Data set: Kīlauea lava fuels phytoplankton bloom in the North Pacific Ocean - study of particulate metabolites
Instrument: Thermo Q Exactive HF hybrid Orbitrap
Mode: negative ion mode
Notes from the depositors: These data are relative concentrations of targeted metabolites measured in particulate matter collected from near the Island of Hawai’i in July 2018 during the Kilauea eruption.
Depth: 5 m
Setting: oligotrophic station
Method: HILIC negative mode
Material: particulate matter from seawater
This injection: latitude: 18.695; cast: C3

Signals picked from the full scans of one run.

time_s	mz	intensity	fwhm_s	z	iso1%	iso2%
762	214.0806	1.9e5	45	-	-	-
762	161.0449	6.9e4	9	-	-	-
762	134.9848	5.9e4	41	-	-	-
763	255.2333	3.5e5	200	-	-	-
763	61.0103	8.2e4	8	-	-	-
763	89.0232	8.1e4	26	-	-	-
763	84.0079	6.6e4	9	-	-	-
763	194.9695	6.5e4	9	-	-	-
764	207.9531	9.6e4	27	-	-	-
764	283.6297	6.3e4	16	-	-	-
765	283.2646	2.6e5	178	-	-	-
765	312.8972	7.0e4	19	-	-	-
765	103.0389	5.3e4	17	-	-	-
766	109.0397	8.0e4	8	-	-	-
766	87.0076	6.0e4	13	-	-	-
766	61.1146	2.9e5	14	-	-	-
766	129.0911	9.2e4	27	-	-	-
766	223.7981	7.2e4	5	-	-	-
767	180.9422	4.9e4	9	-	-	-
767	222.9699	4.4e4	10	-	-	-
768	61.0081	9.8e4	23	-	-	-
769	78.9579	1.1e5	24	-	-	-
769	98.0236	5.7e4	24	-	-	-
770	61.0096	8.0e4	8	-	-	-
770	230.9549	6.9e4	46	-	-	-
771	310.8983	1.3e5	15	-	-	-
771	60.9667	1.2e5	9	-	-	-
771	256.2366	7.4e4	21	-	-	-
771	153.9477	7.2e4	26	-	-	-
771	129.0547	5.3e4	5	-	-	-
772	101.0233	8.2e4	22	-	-	-
773	284.2680	7.2e4	23	-	-	-
773	316.0454	5.1e4	8	-	-	-
774	61.1144	2.4e5	4	-	-	-
775	136.8908	7.7e4	8	-	-	-
775	199.1699	6.8e4	18	-	-	-
776	250.9630	6.5e4	9	-	-	-
777	132.0557	1.6e5	7	-	-	-
777	107.0352	1.4e5	11	-	-	-
777	109.0397	9.3e4	11	-	-	-
777	311.8978	8.4e4	17	-	-	-
777	118.0404	6.2e4	30	-	-	-
777	76.9968	6.1e4	16	-	-	-
777	77.9685	5.4e4	5	-	-	-
777	134.9842	6.2e4	16	-	-	-
779	61.0045	8.3e4	8	-	-	-
779	136.9786	7.7e4	86	-	-	-
779	212.8723	4.5e4	8	-	-	-
780	61.0270	1.7e5	19	-	-	-
780	207.9531	1.3e5	25	-	-	-
780	101.0233	6.6e4	7	-	-	-
781	191.9753	2.8e5	162	-	-	-
781	130.9827	1.2e5	18	-	-	-
781	208.9496	1.1e5	7	-	-	-
781	84.0079	8.2e4	31	-	-	-
781	87.0076	6.9e4	33	-	-	-
782	73.0283	2.2e5	9	-	-	-
782	120.0372	1.4e5	7	-	-	-
782	61.0098	1.1e5	14	-	-	-
782	194.9055	5.4e4	10	-	-	-
784	147.0291	1.7e5	6	-	-	-
784	283.6296	5.6e4	12	-	-	-
784	170.9963	5.2e4	5	-	-	-
785	61.1146	3.2e5	13	-	-	-
785	60.9571	1.6e5	27	-	-	-
785	102.0265	1.2e5	7	-	-	-
786	94.9631	1.1e5	19	-	-	-
786	606.0749	8.1e4	5	-	-	-
786	256.2366	6.3e4	13	-	-	-
787	60.9566	1.9e5	71	-	-	-
787	112.9981	4.2e4	5	-	-	-
787	134.9848	8.5e4	32	-	-	-
788	323.0291	1.2e5	10	-	-	-
788	112.9846	6.0e4	6	-	-	-
788	111.0189	5.0e4	10	-	-	-
789	118.9653	1.4e5	20	-	-	-
789	174.9405	1.4e5	20	-	-	-
789	135.9818	1.3e5	50	-	-	-
789	60.9789	8.1e4	11	-	-	-
789	114.9727	5.7e4	11	-	-	-
790	171.1384	8.1e4	115	-	-	-
790	223.7980	6.5e4	10	-	-	-
791	149.9619	1.4e5	22	-	-	-
791	60.9744	8.3e4	18	-	-	-
791	89.0232	6.4e4	14	-	-	-
792	214.0813	2.0e5	16	-	-	-
792	104.9852	1.6e5	6	-	-	-
792	103.9978	6.3e4	16	-	-	-
793	227.7444	1.2e5	43	-	-	-
793	145.0134	1.1e5	10	-	-	-
794	61.1145	3.0e5	9	-	-	-
794	210.9957	9.2e4	6	-	-	-
795	61.0270	1.9e5	30	-	-	-
795	101.0233	1.3e5	8	-	-	-
795	172.9762	4.1e4	9	-	-	-
796	114.9352	3.4e5	24	-	-	-
796	194.9696	6.0e4	9	-	-	-
797	219.0359	1.5e5	8	-	-	-
797	311.3986	9.2e4	7	-	-	-
797	175.0306	7.7e4	22	-	-	-
